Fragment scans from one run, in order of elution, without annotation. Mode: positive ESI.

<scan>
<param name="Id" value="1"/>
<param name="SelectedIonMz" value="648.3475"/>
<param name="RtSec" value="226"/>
<Mz>88.0757 124.0419 263.1487 291.1371 293.1542 295.1716 351.1597 418.2018 574.2416 588.2607</Mz>
<h>100 5 4 5 9 6 12 5 5 5</h>
</scan>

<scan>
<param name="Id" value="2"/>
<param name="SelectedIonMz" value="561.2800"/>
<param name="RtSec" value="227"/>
<Mz>131.0865 173.0980 221.1346 223.1140 223.1503 233.1340 235.1502 247.1503 251.1450 263.1456 264.1485 265.1610 266.1641 275.1445 281.1555 283.1717 293.1563 294.1594 311.1662 312.1692 325.1810 337.1824 353.1767 354.1793 367.1926 368.1957 427.2122 501.2483</Mz>
<h>5 12 11 8 14 6 19 13 21 47 9 44 9 13 12 18 100 21 32 7 6 6 24 6 30 8 11 10</h>
</scan>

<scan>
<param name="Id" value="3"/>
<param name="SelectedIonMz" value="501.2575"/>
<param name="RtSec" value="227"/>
<Mz>109.0648 165.0917 173.0979 181.1020 221.1347 223.1135 223.1500 235.1495 247.1502 249.1288 251.1456 255.1760 263.1453 264.1484 265.1609 266.1636 275.1448 281.1549 283.1711 284.1748 293.1558 294.1594 311.1661 312.1684 325.1814 367.1918 368.1952 427.2125</Mz>
<h>9 8 29 10 14 22 25 13 14 9 27 11 44 10 75 17 16 19 57 11 100 22 60 13 18 44 12 18</h>
</scan>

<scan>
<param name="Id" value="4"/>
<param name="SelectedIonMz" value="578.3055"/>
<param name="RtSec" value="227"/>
<Mz>173.0979 221.1344 223.1135 223.1501 235.1504 247.1502 251.1454 263.1455 264.1486 265.1609 266.1637 275.1450 281.1555 283.1712 293.1563 294.1593 311.1660 312.1693 325.1803 337.1810 353.1768 354.1801 367.1921 368.1956 427.2126 441.2283 501.2491 502.2533</Mz>
<h>11 11 7 13 18 12 20 44 9 44 9 12 11 18 100 23 35 8 7 7 29 7 42 11 18 8 19 6</h>
</scan>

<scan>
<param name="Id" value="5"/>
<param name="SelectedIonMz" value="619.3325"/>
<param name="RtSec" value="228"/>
<Mz>123.0406 125.0643 193.1067 195.1183 235.1499 247.1465 249.1244 251.1451 253.1236 253.1676 261.1332 263.1456 264.1406 265.1602 267.1763 279.1404 281.1575 283.1700 285.1877 293.1616 295.1276 295.1676 307.1320 309.1512 311.1688 353.1733 367.1859 395.1815</Mz>
<h>19 28 28 31 38 24 25 45 76 20 28 100 23 64 21 52 54 37 26 68 31 34 43 39 25 42 22 29</h>
</scan>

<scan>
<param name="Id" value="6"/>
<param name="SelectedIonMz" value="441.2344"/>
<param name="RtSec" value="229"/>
<Mz>107.0491 173.0973 219.1181 221.1357 223.1143 223.1495 233.1338 235.1513 247.1510 248.1216 248.1538 249.1283 251.1432 253.1555 263.1449 264.1498 265.1594 266.1637 275.1447 276.1469 281.1550 293.1553 294.1591 311.1664 337.1811 367.1919 368.1949 441.2285</Mz>
<h>12 12 14 11 6 12 10 14 22 6 6 6 19 5 81 15 43 9 23 5 16 100 20 15 12 38 10 5</h>
</scan>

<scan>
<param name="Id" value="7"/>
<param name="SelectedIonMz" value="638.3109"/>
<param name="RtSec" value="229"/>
<Mz>124.0409 173.0981 221.1348 223.1503 233.1335 235.1508 236.1538 247.1505 251.1454 253.1612 263.1463 264.1487 265.1615 266.1639 275.1457 281.1559 283.1713 293.1576 294.1599 311.1667 367.1924 381.2078 416.1875 417.1906 434.1977 490.2227 508.2339 578.2755</Mz>
<h>48 9 10 11 5 21 4 11 15 5 51 10 34 7 9 10 8 100 16 18 9 10 19 5 7 5 6 7</h>
</scan>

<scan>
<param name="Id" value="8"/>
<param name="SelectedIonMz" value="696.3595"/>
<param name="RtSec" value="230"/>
<Mz>88.0761 124.0413 135.0561 175.1216 221.1310 223.1485 235.1485 237.1644 247.1571 250.1421 251.1437 252.1516 263.1445 265.1596 266.1649 275.1431 279.1684 293.1555 294.1591 295.1787 367.1917 381.2073 416.1841 490.2196 515.2639 578.2823 638.3005 639.3047</Mz>
<h>36 39 34 14 16 20 29 17 17 16 21 16 59 65 25 14 14 100 55 15 22 21 57 18 13 17 86 38</h>
</scan>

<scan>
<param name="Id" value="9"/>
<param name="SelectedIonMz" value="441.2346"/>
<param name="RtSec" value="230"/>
<Mz>107.0490 173.0978 207.1166 219.1175 221.1328 223.1494 233.1334 235.1473 247.1493 248.1203 248.1518 249.1264 249.1647 251.1448 263.1448 264.1479 265.1602 266.1650 275.1430 281.1541 293.1549 294.1593 295.1636 311.1646 312.1712 337.1808 367.1929 368.1941</Mz>
<h>13 12 4 12 8 10 8 7 19 6 6 6 6 20 79 16 35 5 19 14 100 23 5 13 4 16 34 10</h>
</scan>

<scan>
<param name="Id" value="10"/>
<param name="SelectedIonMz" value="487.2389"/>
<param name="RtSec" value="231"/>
<Mz>173.0993 173.1194 221.1333 223.1441 225.1265 231.1297 233.1352 235.1499 247.1486 251.1455 252.1472 253.1625 263.1439 264.1504 265.1617 275.1450 281.1577 283.1672 293.1562 294.1573 295.1385 311.1642 312.1678 353.1788 367.1921 399.2113 427.2122 487.2333</Mz>
<h>12 12 40 19 16 16 11 22 23 52 14 12 76 19 46 23 23 39 100 17 11 55 15 25 26 11 19 57</h>
</scan>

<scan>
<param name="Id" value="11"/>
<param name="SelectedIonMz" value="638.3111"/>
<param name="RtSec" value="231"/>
<Mz>124.0411 131.0868 173.0982 221.1347 223.1507 233.1341 235.1509 247.1506 251.1458 253.1604 263.1465 264.1490 265.1618 266.1649 275.1460 281.1563 283.1718 293.1578 294.1598 311.1667 367.1926 381.2083 416.1880 417.1898 434.1980 490.2232 508.2350 578.2761</Mz>
<h>49 5 9 10 10 6 22 11 15 5 55 10 34 7 10 10 8 100 16 19 9 11 20 6 7 5 6 7</h>
</scan>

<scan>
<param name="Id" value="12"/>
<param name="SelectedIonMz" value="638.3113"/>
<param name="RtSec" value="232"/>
<Mz>124.0410 173.0984 221.1348 223.1507 233.1347 235.1510 236.1539 247.1507 251.1456 253.1603 263.1466 264.1489 265.1616 266.1641 275.1455 281.1564 283.1715 293.1580 294.1599 311.1669 367.1921 381.2083 416.1881 417.1910 434.1985 490.2241 508.2340 578.2770</Mz>
<h>34 8 9 9 4 20 4 10 14 4 55 9 35 6 10 10 8 100 16 17 9 10 17 5 7 5 6 6</h>
</scan>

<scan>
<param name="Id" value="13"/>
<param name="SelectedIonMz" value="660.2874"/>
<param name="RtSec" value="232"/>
<Mz>105.0326 124.0392 146.0224 173.0975 195.1184 221.1333 235.1504 237.1630 251.1480 253.1589 261.1313 263.1443 265.1598 267.1759 281.1557 291.1399 293.1544 295.1705 311.1635 351.1586 407.1843 418.2009 439.2125 477.2260 537.2482 600.2575 601.2599 660.2783</Mz>
<h>2 6 12 3 2 2 3 2 2 2 2 10 6 3 2 3 6 6 2 7 2 4 3 5 4 27 10 100</h>
</scan>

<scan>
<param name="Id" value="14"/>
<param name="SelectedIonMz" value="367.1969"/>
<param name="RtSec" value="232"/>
<Mz>124.0406 131.0860 194.1161 220.1272 221.1336 222.1216 223.1171 223.1519 230.1124 233.1316 235.1503 236.1533 247.1482 248.1198 250.1356 251.1426 252.1471 263.1451 264.1469 265.1620 266.1635 275.1438 281.1581 293.1536 294.1575 311.1687 367.1919</Mz>
<h>5 7 5 5 15 4 4 9 5 8 34 4 6 16 5 22 5 100 14 30 6 8 5 86 25 12 30</h>
</scan>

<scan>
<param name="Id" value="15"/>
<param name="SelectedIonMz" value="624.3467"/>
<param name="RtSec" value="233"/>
<Mz>124.0405 165.0916 173.0974 175.1133 195.1190 211.1132 223.1137 225.1292 237.1652 245.1549 253.1239 254.1272 265.1600 267.1759 271.1342 283.1723 293.1553 295.1700 311.1661 312.1691 329.1743 341.1747 381.2082 399.2170 400.2204 459.2373 460.2412 529.2816</Mz>
<h>13 14 16 93 15 13 24 24 14 37 100 18 27 13 17 46 38 23 92 19 14 19 14 47 14 41 13 16</h>
</scan>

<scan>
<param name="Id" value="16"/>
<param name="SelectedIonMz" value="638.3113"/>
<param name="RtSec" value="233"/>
<Mz>124.0411 173.0982 221.1348 223.1503 233.1342 235.1507 236.1536 247.1505 251.1454 253.1600 263.1462 264.1486 265.1613 266.1640 275.1457 281.1556 283.1714 293.1579 294.1596 311.1664 367.1927 381.2074 416.1884 417.1908 434.1978 490.2240 508.2339 578.2760</Mz>
<h>50 10 10 10 5 23 5 11 16 5 57 10 36 7 10 10 8 100 16 20 10 11 20 6 7 5 6 7</h>
</scan>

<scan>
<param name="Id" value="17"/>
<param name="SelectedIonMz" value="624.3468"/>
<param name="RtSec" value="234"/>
<Mz>133.0656 173.0978 175.1133 195.1175 211.1142 223.1130 225.1290 245.1552 251.1432 253.1238 254.1265 265.1598 271.1342 283.1696 293.1551 295.1696 311.1653 312.1688 329.1741 341.1756 381.2078 399.2166 400.2209 441.2276 459.2375 469.2597 529.2791 547.2874</Mz>
<h>9 12 61 9 13 22 17 46 8 100 17 20 16 30 32 10 68 13 11 18 15 35 10 9 25 14 20 10</h>
</scan>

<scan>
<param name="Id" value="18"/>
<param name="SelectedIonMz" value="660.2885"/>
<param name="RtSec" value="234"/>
<Mz>105.0324 124.0401 146.0223 173.0963 195.1189 223.1499 235.1478 237.1651 253.1593 261.1256 263.1441 265.1598 267.1751 281.1561 283.1685 291.1394 293.1554 295.1698 311.1625 321.1498 351.1605 418.2027 439.2140 477.2231 537.2479 538.2461 600.2539 601.2617</Mz>
<h>10 33 54 8 13 9 14 16 16 12 46 24 14 10 8 12 32 44 10 14 35 18 10 22 14 10 100 32</h>
</scan>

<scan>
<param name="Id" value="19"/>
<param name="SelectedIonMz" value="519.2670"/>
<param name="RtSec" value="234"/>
<Mz>165.0921 173.0972 175.1134 176.1178 181.0900 195.1173 211.1126 217.1232 223.1134 225.1306 251.1398 253.1241 254.1286 265.1604 271.1346 283.1706 293.1547 311.1656 312.1685 329.1758 341.1736 371.1843 399.2177 401.1992 441.2268 459.2379 460.2436 501.2473</Mz>
<h>28 22 84 12 17 12 19 18 32 18 12 100 20 20 21 51 35 81 16 14 17 16 40 12 17 46 15 21</h>
</scan>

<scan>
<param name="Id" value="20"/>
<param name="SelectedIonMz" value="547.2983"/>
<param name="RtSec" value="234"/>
<Mz>133.0649 173.0972 175.1125 176.1161 181.1029 183.1193 211.1123 223.1135 225.1299 245.1543 246.1592 253.1230 253.1561 254.1282 265.1595 271.1352 283.1705 293.1535 294.1570 311.1652 312.1660 329.1745 341.1742 381.2052 399.2165 400.2146 469.2554 529.2773</Mz>
<h>12 13 94 9 9 9 16 34 22 41 9 100 10 15 18 21 40 31 9 73 16 15 13 9 54 12 12 9</h>
</scan>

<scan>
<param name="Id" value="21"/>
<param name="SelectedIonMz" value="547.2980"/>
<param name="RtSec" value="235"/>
<Mz>133.0648 173.0960 175.1133 176.1159 181.1029 195.1180 211.1141 223.1129 225.1285 245.1552 246.1576 253.1236 254.1268 265.1603 271.1353 281.1566 283.1692 293.1533 311.1653 312.1674 329.1752 341.1779 381.2052 399.2175 400.2188 459.2367 469.2564 529.2750</Mz>
<h>7 10 64 8 9 6 10 30 21 42 6 100 20 14 15 7 30 21 61 11 9 15 8 32 8 8 10 9</h>
</scan>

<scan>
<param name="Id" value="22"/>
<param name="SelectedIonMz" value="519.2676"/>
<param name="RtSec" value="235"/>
<Mz>165.0930 173.0969 175.1135 176.1162 181.0873 211.1143 217.1236 223.1138 225.1293 251.1347 253.1237 254.1286 265.1598 271.1339 283.1694 293.1541 311.1649 312.1690 329.1740 341.1746 371.1846 399.2179 400.2184 401.1939 441.2282 459.2371 460.2400 501.2485</Mz>
<h>36 12 98 14 14 13 13 36 19 12 100 21 21 19 41 40 84 20 14 18 14 45 12 12 21 50 13 19</h>
</scan>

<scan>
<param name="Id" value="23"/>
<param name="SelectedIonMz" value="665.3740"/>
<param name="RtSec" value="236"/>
<Mz>124.0410 173.0965 193.0991 219.1172 231.1050 233.1196 235.1477 247.1477 249.1658 261.1265 262.1297 263.1439 264.1479 265.1584 277.1612 279.1374 291.1371 292.1408 293.1500 309.1509 321.1505 322.1534 323.1598 351.1592 352.1645 440.2193 566.2653 663.2819</Mz>
<h>25 90 20 22 29 18 19 27 24 32 21 41 19 34 49 32 36 36 16 39 32 24 19 72 100 24 16 16</h>
</scan>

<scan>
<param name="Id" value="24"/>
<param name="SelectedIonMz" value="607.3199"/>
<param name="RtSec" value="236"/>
<Mz>173.0973 175.1133 195.1183 221.1330 223.1125 223.1495 235.1491 245.1545 247.1494 251.1430 253.1239 253.1599 263.1440 265.1596 266.1600 277.1589 279.1393 281.1550 283.1693 284.1745 293.1541 295.1717 309.1495 311.1652 312.1679 329.1767 399.2162 459.2359</Mz>
<h>21 16 16 18 20 22 31 13 13 27 31 22 29 76 14 13 20 26 71 13 80 16 12 100 18 16 15 17</h>
</scan>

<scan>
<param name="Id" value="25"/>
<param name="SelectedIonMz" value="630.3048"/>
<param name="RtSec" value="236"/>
<Mz>333.1470 481.2189 509.2513 510.2543 511.2512 569.2703 570.2737 571.2741 630.2958</Mz>
<h>4 7 48 16 4 100 38 9 21</h>
</scan>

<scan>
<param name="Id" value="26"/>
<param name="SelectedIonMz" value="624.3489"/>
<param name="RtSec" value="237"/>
<Mz>133.0661 173.0975 175.1135 211.1134 223.1139 225.1292 245.1557 246.1587 253.1246 254.1272 265.1602 271.1344 283.1705 293.1551 311.1657 312.1682 329.1752 341.1757 381.2065 399.2173 401.1951 441.2261 459.2375 469.2581 487.2686 529.2791 530.2817 547.2888</Mz>
<h>8 8 37 12 20 18 53 10 100 18 16 16 23 28 43 11 9 20 17 19 8 9 12 18 8 24 8 11</h>
</scan>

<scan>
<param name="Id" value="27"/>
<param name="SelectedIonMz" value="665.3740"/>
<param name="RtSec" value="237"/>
<Mz>173.0981 174.1039 195.1164 219.1140 231.1075 232.1316 233.1343 235.1465 237.1225 247.1463 261.1238 262.1331 263.1427 265.1582 277.1581 292.1422 295.1670 307.1705 309.1521 310.1517 321.1508 351.1598 351.1993 352.1635 370.1721 400.1892 439.2088 663.2881</Mz>
<h>100 17 16 19 25 16 27 17 15 31 30 26 36 49 72 21 30 32 45 31 25 38 15 54 17 16 36 16</h>
</scan>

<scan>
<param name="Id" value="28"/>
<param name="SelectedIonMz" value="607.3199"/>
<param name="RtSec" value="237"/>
<Mz>173.0963 175.1127 195.1199 197.1318 211.1128 221.1331 223.1109 223.1486 225.1289 235.1504 245.1516 247.1479 251.1440 253.1226 253.1623 263.1449 265.1597 275.1429 277.1601 281.1544 283.1694 284.1732 293.1553 311.1658 312.1689 329.1737 399.2169 459.2368</Mz>
<h>23 17 16 15 14 14 13 23 14 25 14 17 27 32 26 36 72 13 16 23 81 18 78 100 18 17 21 21</h>
</scan>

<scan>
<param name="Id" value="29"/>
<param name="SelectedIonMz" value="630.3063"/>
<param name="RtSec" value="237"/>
<Mz>333.1491 421.1996 481.2176 509.2508 510.2537 569.2718 570.2744 571.2766</Mz>
<h>4 5 5 55 17 100 36 9</h>
</scan>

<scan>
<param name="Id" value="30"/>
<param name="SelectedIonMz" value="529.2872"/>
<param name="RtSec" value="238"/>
<Mz>173.0972 175.1129 176.1169 221.1385 223.1113 223.1481 245.1541 246.1601 247.1531 251.1417 263.1440 265.1605 280.1565 281.1518 283.1711 293.1539 294.1598 298.1643 311.1658 312.1733 313.1778 325.1805 340.1801 353.2183 381.2040 382.2103 441.2275 469.2568</Mz>
<h>34 80 9 15 16 13 90 11 18 25 33 62 40 34 52 100 12 11 55 12 12 11 11 12 46 9 21 11</h>
</scan>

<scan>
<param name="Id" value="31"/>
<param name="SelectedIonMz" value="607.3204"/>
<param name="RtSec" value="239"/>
<Mz>173.0981 175.1119 181.1018 195.1204 211.1124 223.1133 223.1493 235.1493 237.1637 245.1537 247.1490 251.1434 253.1230 253.1598 263.1443 265.1591 266.1659 277.1604 281.1533 283.1702 284.1733 293.1546 311.1646 312.1653 329.1752 353.1760 399.2187 459.2336</Mz>
<h>30 22 13 13 21 17 16 27 11 23 23 28 39 19 36 75 13 14 24 61 12 87 100 20 17 12 23 19</h>
</scan>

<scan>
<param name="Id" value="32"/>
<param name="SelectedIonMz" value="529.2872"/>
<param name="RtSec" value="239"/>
<Mz>173.0949 175.1132 221.1353 223.1123 223.1488 235.1490 245.1538 246.1575 247.1485 248.1543 251.1417 255.1788 263.1454 265.1582 266.1700 275.1396 280.1550 281.1546 283.1740 284.1743 293.1561 294.1587 311.1651 312.1723 353.2180 381.2060 382.2109 441.2274</Mz>
<h>27 55 16 21 22 13 67 15 16 9 20 10 24 57 13 9 29 25 46 11 100 29 54 13 11 36 9 11</h>
</scan>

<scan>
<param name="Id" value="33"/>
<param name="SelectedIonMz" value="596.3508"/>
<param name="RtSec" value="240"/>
<Mz>107.0489 124.0388 133.1026 161.0967 195.1192 209.1358 223.1136 223.1493 235.1327 235.1426 237.1284 251.1798 269.1915 279.1758 280.1778 297.1862 298.1881 315.1957 339.1928 341.1926 357.2082 367.2245 385.2378 445.2591 505.2778 506.2813 561.3036 562.3028</Mz>
<h>8 14 10 7 8 14 7 9 8 7 11 28 21 74 18 100 25 16 13 6 13 12 11 9 27 10 25 7</h>
</scan>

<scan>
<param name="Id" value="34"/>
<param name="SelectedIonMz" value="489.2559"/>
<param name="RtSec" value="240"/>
<Mz>133.0653 181.1017 183.1184 193.1043 207.1196 209.0989 209.1389 211.1120 225.1287 235.1130 253.1233 254.1292 267.1752 271.1337 277.1667 279.1769 295.1703 313.1795 341.1794 401.1949</Mz>
<h>12 6 8 4 8 5 4 14 24 7 100 24 9 8 4 5 11 10 8 5</h>
</scan>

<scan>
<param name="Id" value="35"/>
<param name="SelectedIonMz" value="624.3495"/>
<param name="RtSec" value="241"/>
<Mz>133.0656 173.0969 175.1136 211.1132 223.1135 225.1290 235.1130 245.1557 246.1584 253.1246 254.1273 265.1601 271.1342 283.1705 293.1550 311.1655 312.1679 329.1754 341.1755 381.2060 399.2174 401.1967 441.2271 459.2371 469.2587 529.2786 530.2828 547.2883</Mz>
<h>10 9 40 13 21 19 7 56 11 100 19 16 16 22 27 40 9 8 20 18 18 9 8 10 17 21 8 9</h>
</scan>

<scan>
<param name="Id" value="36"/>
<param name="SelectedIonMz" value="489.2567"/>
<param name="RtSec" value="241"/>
<Mz>133.0662 181.1019 183.1146 207.1185 211.1148 212.1161 225.1279 235.1164 253.1230 254.1275 267.1725 271.1344 295.1692 313.1824 341.1768 401.1976 429.2216</Mz>
<h>17 6 5 6 15 5 16 9 100 21 5 6 6 6 6 5 5</h>
</scan>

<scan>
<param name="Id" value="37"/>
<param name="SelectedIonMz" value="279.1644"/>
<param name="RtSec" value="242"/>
<Mz>149.0242 150.0275 233.1323</Mz>
<h>100 12 9</h>
</scan>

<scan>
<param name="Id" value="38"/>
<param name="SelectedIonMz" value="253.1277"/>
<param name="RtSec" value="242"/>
<Mz>73.0943 122.1399 135.0785 159.1881 163.9027 167.0891 175.0744 177.0862 181.1018 182.1051 183.1286 189.0783 194.9343 195.1231 207.1115 208.0969 209.1017 209.1275 210.1147 210.9397 211.1224 211.1996 212.1221 223.1133 225.1300 235.1106 253.1241</Mz>
<h>7 5 7 4 4 7 22 5 10 4 6 7 7 6 4 10 4 7 6 6 13 3 7 14 11 16 100</h>
</scan>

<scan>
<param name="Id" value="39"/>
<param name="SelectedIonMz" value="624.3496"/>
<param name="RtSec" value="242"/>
<Mz>133.0656 173.0970 175.1129 211.1134 223.1131 225.1288 245.1551 246.1578 253.1240 254.1269 263.1436 265.1601 271.1341 283.1700 293.1548 311.1653 312.1676 329.1750 341.1750 381.2060 399.2161 401.1953 441.2258 459.2359 469.2573 529.2778 530.2806 547.2883</Mz>
<h>10 8 36 13 22 18 55 10 100 18 7 14 16 21 27 38 9 8 18 17 15 8 8 9 16 21 7 9</h>
</scan>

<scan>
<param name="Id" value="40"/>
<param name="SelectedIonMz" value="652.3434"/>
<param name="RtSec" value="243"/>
<Mz>173.0975 175.1125 176.1171 231.1385 232.1419 245.1515 251.1427 253.1232 253.1621 263.1407 265.1591 283.1721 293.1522 294.1565 311.1630 312.1671 353.1759 367.1918 381.2030 399.2172 441.2231 455.2403 515.2615 516.2658</Mz>
<h>10 100 12 33 5 7 5 10 4 6 17 7 34 11 23 5 7 9 8 9 12 12 25 6</h>
</scan>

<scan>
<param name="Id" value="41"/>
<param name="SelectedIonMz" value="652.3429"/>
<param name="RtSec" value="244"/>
<Mz>173.0978 175.1127 176.1158 223.1474 231.1385 245.1521 251.1458 253.1243 263.1463 265.1602 281.1555 283.1689 293.1527 294.1575 311.1638 312.1688 353.1722 367.1888 381.2054 399.2151 441.2264 455.2428 515.2607 516.2642</Mz>
<h>9 100 12 5 28 8 6 9 8 14 5 6 35 7 29 4 7 9 11 10 8 16 33 12</h>
</scan>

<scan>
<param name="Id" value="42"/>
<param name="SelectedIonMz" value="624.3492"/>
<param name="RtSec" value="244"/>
<Mz>133.0655 173.0967 175.1128 211.1129 223.1132 225.1282 245.1551 246.1577 253.1239 254.1264 265.1599 271.1335 283.1696 293.1550 311.1647 312.1672 329.1747 341.1751 381.2057 399.2161 401.1947 441.2257 459.2372 469.2569 487.2678 529.2781 530.2801 547.2878</Mz>
<h>10 10 38 14 23 19 57 11 100 19 15 17 23 29 40 9 8 18 17 16 8 8 9 16 7 20 7 8</h>
</scan>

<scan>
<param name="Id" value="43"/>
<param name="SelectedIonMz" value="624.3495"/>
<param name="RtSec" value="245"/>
<Mz>133.0655 173.0972 175.1132 211.1134 223.1134 225.1291 245.1554 246.1581 253.1243 254.1270 265.1601 271.1343 283.1705 293.1555 311.1654 312.1692 329.1753 341.1750 381.2061 399.2171 401.1961 441.2272 459.2370 469.2580 487.2683 529.2794 530.2813 547.2898</Mz>
<h>9 8 34 12 20 17 54 9 100 18 13 15 20 26 38 9 8 19 16 16 8 8 10 17 7 24 9 11</h>
</scan>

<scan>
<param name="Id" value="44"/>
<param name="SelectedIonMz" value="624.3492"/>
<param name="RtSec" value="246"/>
<Mz>133.0654 173.0972 175.1134 211.1131 223.1137 225.1285 245.1551 246.1581 253.1243 254.1270 265.1597 271.1342 283.1702 293.1548 311.1653 312.1685 329.1749 341.1758 381.2063 399.2169 401.1962 441.2262 459.2370 469.2581 487.2681 529.2784 530.2819 547.2891</Mz>
<h>9 8 35 12 21 17 52 9 100 18 13 16 20 27 37 9 8 19 17 16 9 8 10 17 8 25 9 11</h>
</scan>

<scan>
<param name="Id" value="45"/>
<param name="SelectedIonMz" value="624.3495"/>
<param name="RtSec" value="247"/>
<Mz>133.0658 173.0973 175.1136 211.1139 223.1136 225.1297 245.1557 246.1588 253.1246 254.1275 263.1440 265.1606 271.1342 283.1711 293.1553 311.1657 312.1684 329.1758 341.1756 381.2072 399.2170 401.1961 441.2263 459.2376 469.2585 529.2792 530.2828 547.2905</Mz>
<h>10 9 37 14 22 19 56 11 100 19 7 15 18 22 29 40 9 8 18 17 15 8 8 8 17 19 7 8</h>
</scan>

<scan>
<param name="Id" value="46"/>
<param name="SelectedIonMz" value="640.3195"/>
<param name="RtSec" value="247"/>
<Mz>124.0395 173.0982 175.1121 207.1184 221.1335 223.1481 233.1332 235.1501 239.1432 247.1500 249.1662 253.1249 253.1567 263.1447 265.1593 266.1633 267.1754 275.1423 277.1590 283.1705 293.1560 294.1576 295.1702 296.1736 307.1713 311.1652 313.1794 337.1780</Mz>
<h>80 74 22 13 14 21 15 36 20 47 23 17 15 32 100 22 18 12 64 16 58 18 72 19 13 18 13 21</h>
</scan>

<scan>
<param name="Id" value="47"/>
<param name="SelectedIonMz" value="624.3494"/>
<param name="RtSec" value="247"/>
<Mz>133.0654 173.0975 175.1135 211.1135 223.1137 225.1290 245.1556 246.1583 253.1247 254.1273 263.1445 265.1603 271.1346 283.1707 293.1554 311.1655 312.1685 329.1754 341.1759 381.2072 399.2172 401.1969 441.2273 459.2384 469.2585 529.2791 530.2824 547.2913</Mz>
<h>9 8 36 13 21 18 54 10 100 19 7 15 16 21 27 38 9 7 18 16 15 7 7 8 16 19 7 8</h>
</scan>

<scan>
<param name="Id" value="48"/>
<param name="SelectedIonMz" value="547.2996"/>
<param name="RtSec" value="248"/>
<Mz>133.0660 173.0984 175.1131 181.1018 195.1186 211.1137 223.1136 224.1169 225.1293 235.1127 241.1239 245.1553 246.1584 253.1245 254.1271 265.1596 271.1349 283.1710 293.1545 311.1662 312.1697 313.1808 329.1757 341.1755 381.2070 399.2159 469.2579 529.2793</Mz>
<h>10 8 33 7 8 15 29 7 20 6 8 50 11 100 20 11 19 24 24 45 8 6 10 13 10 15 12 11</h>
</scan>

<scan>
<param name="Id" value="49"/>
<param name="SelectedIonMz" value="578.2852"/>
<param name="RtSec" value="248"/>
<Mz>107.0489 124.0394 173.0969 175.1117 201.0923 221.1357 235.1498 247.1521 248.1549 251.1430 253.1615 263.1449 264.1464 265.1591 266.1628 275.1467 281.1561 289.1469 293.1549 294.1587 295.1700 297.1903 311.1685 351.1953 367.1890 381.2040 382.2114 455.2424</Mz>
<h>9 37 16 7 20 11 19 17 6 20 18 100 23 34 11 15 22 13 62 14 26 8 16 14 16 22 6 9</h>
</scan>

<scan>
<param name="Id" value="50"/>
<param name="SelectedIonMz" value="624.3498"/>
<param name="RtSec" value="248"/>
<Mz>133.0659 173.0980 175.1140 211.1140 223.1139 225.1293 245.1561 246.1595 253.1251 254.1279 265.1602 271.1346 283.1714 293.1554 311.1666 312.1689 329.1766 341.1760 381.2074 399.2170 401.1971 441.2282 459.2381 469.2596 487.2695 529.2806 530.2819 547.2907</Mz>
<h>9 8 34 12 21 18 53 9 100 18 14 15 21 26 37 9 7 18 16 16 8 8 9 17 6 21 7 9</h>
</scan>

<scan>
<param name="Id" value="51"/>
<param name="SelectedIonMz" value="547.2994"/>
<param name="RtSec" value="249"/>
<Mz>133.0664 173.0981 175.1132 181.1021 195.1196 211.1133 223.1143 225.1297 235.1134 241.1247 245.1555 246.1586 253.1244 254.1266 265.1601 271.1350 283.1703 293.1552 311.1650 312.1676 313.1801 329.1756 341.1752 381.2074 399.2169 459.2373 469.2579 529.2783</Mz>
<h>10 7 31 7 7 16 34 20 7 8 55 7 100 17 14 17 20 20 42 10 6 9 12 12 15 7 14 10</h>
</scan>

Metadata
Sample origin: Euphorbia myrsinites
Instrument: Maxis II q-TOF
Study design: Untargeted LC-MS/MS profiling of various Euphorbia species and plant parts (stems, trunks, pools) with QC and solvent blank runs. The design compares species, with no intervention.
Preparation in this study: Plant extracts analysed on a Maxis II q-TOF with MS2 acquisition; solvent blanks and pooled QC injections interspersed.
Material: stem
Title: Various plant parts
